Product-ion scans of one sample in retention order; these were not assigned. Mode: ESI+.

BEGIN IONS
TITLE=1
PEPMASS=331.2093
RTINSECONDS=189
331.209 100
329.246 2
329.197 5
315.125 2
314.950 2
314.053 2
308.888 2
304.874 2
302.129 2
301.095 2
290.033 3
287.095 2
283.047 1
275.130 2
257.125 2
252.740 3
244.910 2
239.100 2
216.967 2
215.028 2
207.128 3
206.023 2
205.165 2
205.036 2
191.091 2
149.061 22
116.991 2
105.031 3
101.060 2
95.088 1
END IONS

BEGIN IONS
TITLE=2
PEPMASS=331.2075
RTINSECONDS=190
331.210 100
329.194 9
322.985 1
315.141 1
314.281 1
308.148 1
303.020 1
267.001 1
255.195 2
249.969 1
241.018 2
208.957 1
202.082 1
173.062 1
171.044 1
169.097 1
165.091 1
150.062 2
149.103 1
149.059 23
149.021 1
147.042 1
145.097 1
123.085 1
85.029 2
END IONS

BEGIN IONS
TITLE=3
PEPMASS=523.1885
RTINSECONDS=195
502.256 7
494.034 8
478.069 8
477.861 8
477.155 18
464.044 7
460.136 7
459.145 56
441.154 8
364.172 7
347.165 10
344.178 7
329.158 15
302.124 16
302.088 9
301.118 100
284.107 25
283.107 66
273.194 9
256.113 11
255.112 52
242.104 11
241.104 13
241.050 9
240.092 14
235.045 9
227.082 9
224.924 9
212.096 18
211.095 8
210.094 12
193.083 11
184.098 8
172.046 9
170.076 8
149.092 7
END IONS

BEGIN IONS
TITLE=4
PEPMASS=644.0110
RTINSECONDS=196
644.007 100
641.506 9
641.316 4
640.995 9
629.636 3
617.983 2
602.018 11
601.944 3
565.189 5
562.008 3
547.022 2
534.197 3
520.258 3
512.377 3
498.925 3
486.081 3
479.984 3
465.112 2
440.228 3
415.986 3
404.041 2
383.040 3
353.055 2
341.098 3
314.989 4
311.946 3
301.122 2
295.110 4
281.115 2
269.939 3
255.115 7
219.112 3
201.106 3
177.040 3
146.031 2
113.027 2
END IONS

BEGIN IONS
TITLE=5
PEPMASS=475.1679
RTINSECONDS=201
475.169 36
472.265 10
444.921 6
438.185 8
438.117 6
430.016 8
429.260 8
406.166 8
397.230 11
393.036 7
357.227 7
327.178 8
320.019 10
300.147 19
299.139 100
291.928 7
284.130 10
284.111 12
272.145 8
271.147 12
254.140 12
251.030 7
226.109 6
207.114 8
195.114 7
195.087 7
190.059 6
171.111 6
170.997 7
160.143 8
145.105 7
143.089 8
133.049 9
132.987 6
131.034 7
91.053 8
END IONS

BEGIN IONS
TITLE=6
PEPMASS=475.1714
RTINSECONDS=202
475.167 34
301.145 10
300.143 16
299.138 100
272.143 6
225.103 12
212.120 5
211.125 8
92.973 4
END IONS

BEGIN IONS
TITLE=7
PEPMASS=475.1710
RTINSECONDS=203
475.171 47
300.142 20
299.138 100
284.113 5
271.143 9
240.123 5
225.101 6
208.114 4
END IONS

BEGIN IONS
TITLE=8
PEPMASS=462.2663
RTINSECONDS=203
462.266 100
460.268 30
439.098 20
409.173 29
405.021 26
397.423 27
392.657 27
382.203 29
382.019 24
356.161 22
338.024 25
309.121 22
300.134 30
299.136 20
290.128 19
284.091 32
278.126 18
235.048 46
227.144 19
227.084 25
218.030 22
214.134 26
198.072 26
185.079 22
175.023 18
171.119 34
168.038 20
165.988 23
165.076 24
163.105 23
161.132 22
147.117 18
145.053 25
133.105 31
121.099 54
109.098 18
END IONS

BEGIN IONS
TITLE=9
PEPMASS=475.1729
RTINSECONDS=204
475.166 23
386.132 5
365.004 4
360.986 5
300.140 13
299.140 100
284.118 8
271.144 12
270.074 4
261.097 6
154.017 4
END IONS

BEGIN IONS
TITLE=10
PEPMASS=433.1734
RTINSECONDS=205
433.167 100
427.070 6
421.076 7
415.328 9
414.978 10
409.979 5
406.201 6
403.119 7
402.161 10
397.347 7
387.210 5
371.213 7
361.162 8
310.929 9
309.172 5
307.995 7
289.940 5
288.241 6
285.946 5
284.954 8
271.137 5
268.922 7
258.057 6
252.930 6
249.928 5
226.988 5
218.041 10
206.040 5
201.032 5
199.181 6
194.129 5
186.122 10
186.020 6
163.009 7
156.079 5
116.986 6
END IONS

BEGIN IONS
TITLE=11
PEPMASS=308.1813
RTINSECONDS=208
308.184 100
303.183 5
303.122 6
296.228 7
286.086 7
283.064 9
265.206 6
263.067 5
255.008 6
252.120 6
251.133 19
249.110 17
246.187 7
236.105 7
232.999 6
230.887 6
223.048 6
208.073 8
173.047 11
172.954 9
167.109 8
165.089 7
165.056 9
163.091 5
159.044 5
147.079 18
144.059 7
119.083 6
85.027 33
END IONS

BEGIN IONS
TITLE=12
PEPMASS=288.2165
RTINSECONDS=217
288.214 100
282.002 5
277.098 5
271.169 4
271.146 4
268.088 6
257.087 4
253.139 6
237.009 5
236.950 4
231.123 4
229.145 14
227.119 3
224.892 4
218.037 5
217.998 4
209.122 3
205.958 4
197.129 3
191.070 3
179.021 4
143.084 5
140.007 4
127.112 4
120.987 5
85.027 31
84.083 3
END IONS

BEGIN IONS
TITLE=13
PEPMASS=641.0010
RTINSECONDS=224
641.004 100
639.345 45
634.707 53
634.309 58
633.284 62
622.016 89
621.837 58
620.781 51
602.014 49
560.268 44
516.890 45
510.246 44
504.238 60
502.068 78
494.602 53
487.139 45
484.591 56
425.204 65
398.803 53
398.323 65
345.020 44
337.110 58
331.091 64
310.271 69
307.143 47
303.056 78
256.990 42
227.940 42
217.124 67
201.166 51
187.006 42
163.009 51
145.048 75
94.077 64
86.097 51
83.021 62
END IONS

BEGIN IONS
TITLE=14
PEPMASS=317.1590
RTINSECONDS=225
315.128 13
302.163 8
301.157 19
300.143 5
299.134 26
298.136 7
289.152 6
287.145 10
270.923 7
267.844 5
267.073 7
264.068 10
257.142 6
255.085 8
253.119 7
251.126 5
243.119 6
242.102 6
236.111 6
229.007 8
228.099 6
226.113 5
217.089 8
213.136 5
202.147 10
201.008 6
199.087 13
193.084 8
182.108 5
179.013 9
171.126 5
167.077 6
161.107 6
150.062 10
149.059 100
131.093 7
END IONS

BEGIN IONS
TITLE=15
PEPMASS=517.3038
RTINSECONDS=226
500.305 14
498.292 12
482.280 10
481.280 16
480.277 79
478.219 10
464.269 17
463.270 39
462.267 100
462.229 14
459.264 8
458.147 10
420.128 8
337.247 58
320.246 10
319.239 24
312.883 8
299.140 16
290.202 9
272.108 14
266.970 8
248.098 10
227.179 16
213.151 23
212.154 10
209.125 10
208.968 11
199.115 10
198.081 8
196.985 8
183.115 8
179.003 11
172.081 8
126.022 22
119.083 8
81.068 8
END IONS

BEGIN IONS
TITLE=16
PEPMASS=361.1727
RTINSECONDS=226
361.176 19
344.187 5
344.121 5
343.175 15
316.139 6
315.137 32
298.139 7
297.124 42
287.140 7
284.124 6
265.787 6
257.129 9
256.117 31
256.093 15
255.112 100
243.113 8
242.107 6
241.095 7
240.098 5
227.116 11
224.112 6
213.108 5
212.102 9
209.107 6
198.093 5
195.118 6
187.087 9
186.100 6
183.097 7
172.116 5
167.078 9
163.079 5
162.046 5
144.070 6
127.049 5
94.033 5
END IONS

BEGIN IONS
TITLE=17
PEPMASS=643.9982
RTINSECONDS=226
642.389 34
641.492 32
641.366 32
641.016 43
623.123 32
622.040 40
603.010 34
602.031 100
592.327 29
582.675 38
582.008 44
575.133 35
572.278 32
563.244 28
554.261 28
480.124 30
436.149 27
435.148 30
434.674 32
424.956 29
400.234 40
371.023 30
358.968 28
358.196 41
349.310 44
347.944 33
316.134 32
286.098 32
260.044 28
251.073 27
212.917 35
209.054 28
204.077 45
100.971 35
85.027 30
84.007 29
END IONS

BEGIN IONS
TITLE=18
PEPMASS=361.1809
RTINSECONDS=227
361.181 45
349.009 6
343.168 13
338.095 6
337.997 6
327.173 8
326.146 6
319.105 6
318.392 8
315.130 35
299.225 6
299.145 6
298.129 16
297.126 53
286.130 11
269.126 6
256.114 6
255.112 100
244.126 9
243.111 10
242.098 13
240.084 7
227.116 16
225.119 8
214.076 10
201.134 8
196.113 7
187.086 10
182.090 6
178.195 7
174.050 6
163.075 19
161.073 6
138.136 7
133.107 7
120.987 6
END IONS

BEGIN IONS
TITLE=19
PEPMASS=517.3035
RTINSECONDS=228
500.282 6
498.286 12
482.276 14
481.279 15
481.241 6
480.275 21
480.241 7
464.262 24
463.263 30
462.267 100
426.738 9
369.027 8
367.183 7
354.172 8
342.170 7
338.257 13
337.258 16
337.222 8
295.207 12
255.182 10
248.097 8
243.209 7
237.160 8
228.149 8
227.144 15
225.162 7
198.137 7
197.139 10
184.115 6
183.113 13
178.068 6
163.146 8
159.113 26
133.100 12
126.023 8
115.967 6
END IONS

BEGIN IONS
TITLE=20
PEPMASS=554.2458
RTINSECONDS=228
554.241 100
550.280 9
539.237 7
538.251 8
536.235 21
518.224 10
501.212 10
494.741 10
488.903 9
439.913 13
427.123 7
412.281 8
400.114 7
394.161 9
359.230 7
331.084 8
325.053 7
285.087 9
284.038 8
282.891 7
282.125 7
279.009 9
256.980 9
227.101 8
222.976 7
221.132 7
209.101 11
208.970 7
191.973 9
187.154 11
187.112 7
187.043 9
159.111 8
139.079 8
128.076 7
126.024 6
END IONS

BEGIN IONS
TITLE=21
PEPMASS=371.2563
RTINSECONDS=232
360.017 46
358.020 36
355.947 35
354.244 59
353.244 100
351.216 31
349.009 40
348.007 90
346.996 32
346.164 46
339.655 40
338.001 59
336.194 30
335.248 56
313.948 47
309.911 30
287.217 39
276.987 29
248.053 30
247.028 38
246.969 33
246.919 38
243.211 30
243.175 29
229.235 29
195.131 32
178.888 34
176.038 35
173.134 37
168.003 43
130.087 42
123.078 30
99.043 30
END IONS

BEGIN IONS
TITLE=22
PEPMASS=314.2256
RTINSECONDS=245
312.214 4
305.208 4
304.185 9
299.142 9
297.724 5
293.018 4
279.197 5
272.103 5
256.115 5
255.157 6
244.092 7
217.096 5
194.775 4
188.084 5
186.089 5
152.077 4
151.118 4
150.068 4
149.059 100
149.013 4
148.832 7
114.127 5
107.085 5
105.061 4
105.033 8
85.028 16
79.056 5
END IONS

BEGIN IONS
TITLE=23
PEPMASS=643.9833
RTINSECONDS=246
641.612 38
641.463 36
641.010 100
637.636 46
622.036 55
602.034 43
599.250 33
580.488 38
559.028 33
558.193 41
555.951 36
543.075 42
526.052 42
508.546 38
503.239 36
465.716 41
439.230 42
429.315 33
401.071 45
399.160 36
385.979 52
356.979 45
356.155 35
353.233 39
328.239 35
279.124 33
265.161 45
199.128 41
188.910 45
177.112 39
173.132 43
167.063 59
146.092 39
138.054 35
102.066 41
89.062 48
END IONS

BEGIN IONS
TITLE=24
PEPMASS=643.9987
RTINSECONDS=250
640.374 47
637.977 51
623.026 45
602.031 47
601.922 45
564.270 45
546.314 44
458.174 47
453.189 44
450.340 55
441.169 60
431.315 85
413.310 100
409.501 58
403.836 44
400.134 44
399.080 55
397.310 67
393.244 55
352.998 42
313.038 49
304.186 53
293.226 47
274.980 51
262.210 44
254.846 49
253.189 45
244.119 42
213.968 45
203.993 56
184.119 51
180.942 56
141.094 47
141.018 49
138.063 45
109.099 62
END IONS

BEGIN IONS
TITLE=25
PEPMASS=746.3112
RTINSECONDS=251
746.312 38
742.431 11
721.353 10
704.059 11
643.918 12
614.639 9
604.430 10
585.259 21
584.589 10
584.262 43
583.260 100
552.686 9
496.016 9
460.062 10
445.227 9
411.000 12
380.168 9
376.038 9
353.218 12
331.209 10
329.951 9
304.909 10
299.133 9
297.124 69
271.961 8
263.133 10
239.124 8
233.005 9
232.909 9
210.116 11
195.094 9
190.123 11
161.004 11
146.093 20
136.077 12
133.088 30
END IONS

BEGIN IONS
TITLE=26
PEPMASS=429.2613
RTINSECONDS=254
429.260 100
427.239 3
426.300 4
415.241 5
414.281 3
407.031 4
403.353 5
389.173 6
388.134 3
371.279 3
355.141 3
353.659 4
332.214 7
330.123 3
314.182 3
279.172 3
269.936 3
269.118 3
267.116 3
265.143 3
255.200 3
235.073 3
227.131 8
224.109 5
211.133 5
196.124 3
193.123 4
187.067 3
187.029 4
175.054 3
170.101 3
163.119 4
159.057 4
151.114 3
149.014 4
86.095 3
END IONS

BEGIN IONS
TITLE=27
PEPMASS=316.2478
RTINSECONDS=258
316.251 100
314.232 9
302.354 14
299.273 5
296.221 7
259.971 10
257.171 11
250.944 10
246.155 8
243.139 5
241.997 6
230.096 7
206.152 8
173.131 6
155.143 28
155.084 6
151.070 6
150.061 22
149.136 11
149.059 43
147.053 7
131.978 11
107.068 7
105.035 21
85.028 58
END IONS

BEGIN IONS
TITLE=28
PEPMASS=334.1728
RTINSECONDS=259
334.170 9
329.133 9
325.679 20
325.155 14
319.239 11
319.025 10
316.156 15
314.274 15
307.149 17
295.165 18
294.676 22
293.928 14
290.151 15
285.876 14
270.959 12
266.895 17
265.080 11
261.225 9
255.058 12
255.032 12
246.157 25
242.151 11
228.248 21
217.158 13
213.141 9
189.094 14
169.041 12
157.068 20
150.059 17
149.127 18
149.058 100
147.120 11
142.969 13
134.105 14
121.102 15
END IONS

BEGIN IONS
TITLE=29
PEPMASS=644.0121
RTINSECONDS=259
644.013 100
642.372 7
641.004 11
640.613 6
636.022 8
635.707 8
634.540 8
633.667 7
582.061 7
575.269 7
574.986 6
517.927 7
484.558 7
454.278 6
445.125 7
417.341 6
399.324 14
388.945 8
381.322 20
333.188 7
321.044 6
316.144 8
305.228 6
282.774 7
251.086 6
243.119 7
214.094 6
211.147 8
166.096 8
144.077 6
141.019 8
133.082 10
129.063 6
128.986 6
127.036 6
121.088 6
END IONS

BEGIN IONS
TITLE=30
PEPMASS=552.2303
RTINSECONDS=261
552.235 5
542.188 5
531.221 6
530.220 23
529.215 100
512.203 9
511.201 27
493.196 19
432.248 6
431.240 10
425.855 4
414.240 21
413.241 37
401.209 5
396.228 9
395.225 23
379.309 5
351.312 5
322.724 5
318.666 5
269.104 9
265.172 5
254.152 6
243.153 8
221.133 5
188.102 7
177.115 11
146.092 6
133.086 27
131.061 9
124.082 16
102.069 21
95.085 5
90.927 5
89.058 16
87.043 4
END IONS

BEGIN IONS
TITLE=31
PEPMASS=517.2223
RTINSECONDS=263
515.339 7
514.392 6
514.303 4
479.329 5
454.701 5
450.029 6
440.137 5
436.513 5
430.900 6
429.155 4
427.678 6
421.351 5
413.975 5
408.129 4
374.267 5
372.860 9
346.874 5
328.118 5
311.104 5
283.722 6
251.202 4
209.017 6
197.134 6
177.084 4
166.086 8
160.950 13
157.991 5
155.097 6
142.940 100
133.079 7
118.062 6
95.049 4
93.068 7
90.066 7
89.057 10
82.008 5
END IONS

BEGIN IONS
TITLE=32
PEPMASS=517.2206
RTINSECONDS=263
517.221 67
515.346 7
474.972 7
473.298 8
464.187 8
463.871 5
440.829 5
419.237 9
416.313 6
411.797 6
401.218 5
392.886 6
391.218 5
389.069 8
354.895 6
331.061 6
326.145 5
309.156 6
306.034 6
256.976 6
246.212 5
240.102 9
211.143 5
174.976 8
166.085 6
160.950 21
144.931 6
143.079 6
142.940 100
142.916 9
124.084 7
120.078 6
102.058 10
97.068 10
89.061 6
80.055 7
END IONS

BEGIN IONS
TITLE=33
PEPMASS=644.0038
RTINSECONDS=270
644.011 100
642.370 8
609.295 11
602.010 9
601.955 8
601.180 10
562.005 8
550.668 7
507.615 10
503.185 8
495.246 7
481.337 7
445.309 7
410.168 10
396.727 7
353.107 8
326.098 8
314.134 7
283.199 8
275.982 7
266.015 9
263.146 8
257.204 8
247.018 7
241.100 7
210.118 8
206.096 8
204.091 7
168.113 8
157.100 7
151.070 9
144.076 9
133.086 12
102.066 8
98.072 8
89.058 12
END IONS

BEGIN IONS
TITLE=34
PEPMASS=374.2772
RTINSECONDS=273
374.278 10
356.267 33
355.263 100
337.250 5
273.185 4
254.203 5
245.154 7
239.179 10
227.180 6
213.164 6
199.149 7
185.132 4
159.117 5
145.102 5
END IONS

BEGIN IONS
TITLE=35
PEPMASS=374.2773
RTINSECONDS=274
374.278 9
356.266 30
355.264 100
337.253 5
319.241 4
273.186 5
255.208 4
254.203 7
245.153 7
239.178 9
227.179 6
213.163 6
199.147 6
159.116 5
145.101 6
END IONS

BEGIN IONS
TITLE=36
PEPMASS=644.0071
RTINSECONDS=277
644.011 100
636.803 6
632.786 8
612.082 6
610.274 6
602.018 10
597.955 6
585.226 6
569.311 8
565.304 6
537.000 6
524.987 7
520.646 11
508.142 9
497.734 8
496.203 7
466.229 7
456.290 7
425.153 6
409.249 7
403.874 7
392.236 7
381.198 8
368.852 6
316.935 6
299.146 8
273.012 6
239.058 8
225.207 7
212.066 6
207.104 7
187.037 8
161.131 7
133.088 8
123.086 8
76.042 8
END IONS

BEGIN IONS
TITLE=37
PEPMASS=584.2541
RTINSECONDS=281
584.255 68
504.497 7
476.190 9
451.227 7
450.211 9
436.160 6
418.199 6
406.214 9
402.896 6
402.177 8
383.141 6
355.139 7
347.181 6
335.064 6
317.064 13
311.151 7
301.155 9
299.139 12
298.130 30
297.122 100
289.190 7
279.111 9
269.129 16
253.131 8
250.922 7
228.924 7
226.098 6
223.122 7
210.115 24
209.105 17
209.084 8
199.019 20
183.091 7
173.131 7
142.935 7
133.083 13
END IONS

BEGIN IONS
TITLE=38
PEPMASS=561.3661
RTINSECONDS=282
561.362 100
558.414 7
542.403 6
527.203 6
508.219 6
501.165 8
480.183 7
473.678 7
464.288 7
457.297 6
413.138 6
411.359 6
385.176 8
368.341 6
367.327 14
366.329 6
359.997 11
355.253 7
344.133 6
300.176 8
298.973 6
279.043 6
237.151 7
231.101 7
206.095 7
201.166 11
183.083 9
179.058 7
175.130 6
167.995 7
166.101 8
159.121 8
140.065 7
135.111 8
95.084 8
81.067 6
END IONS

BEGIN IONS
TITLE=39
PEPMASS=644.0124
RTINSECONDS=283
644.007 100
642.393 9
641.370 9
641.036 9
602.002 8
519.776 8
492.128 10
489.202 11
488.291 7
473.167 7
471.265 7
442.951 8
404.804 7
399.165 8
399.051 10
385.942 7
385.854 10
369.796 12
356.132 10
350.883 9
338.109 15
327.080 9
311.947 7
299.901 8
290.932 9
279.119 10
258.087 8
252.266 7
243.921 10
239.153 7
237.139 8
215.097 10
177.095 7
167.996 7
149.096 7
86.097 11
END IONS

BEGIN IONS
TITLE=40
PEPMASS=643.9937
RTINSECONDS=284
642.247 31
628.238 55
602.035 100
593.691 62
590.078 32
548.332 32
504.141 43
489.305 29
473.156 32
472.307 63
471.309 48
467.275 29
432.290 29
414.291 38
407.341 38
405.316 32
395.816 31
379.018 40
376.729 32
353.019 31
351.005 34
337.118 37
333.157 77
328.138 34
319.986 32
292.167 35
292.025 38
268.135 45
250.078 35
246.949 37
229.949 54
224.934 29
185.040 51
159.116 55
139.075 35
122.068 38
END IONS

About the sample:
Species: Homo sapiens
Acquired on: impact
Extract: ethanol-water (9:1)
Clinical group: healthy
Time: day 18
Method: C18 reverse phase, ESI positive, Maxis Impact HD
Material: feces
Project: Malawi Legume Study
Repository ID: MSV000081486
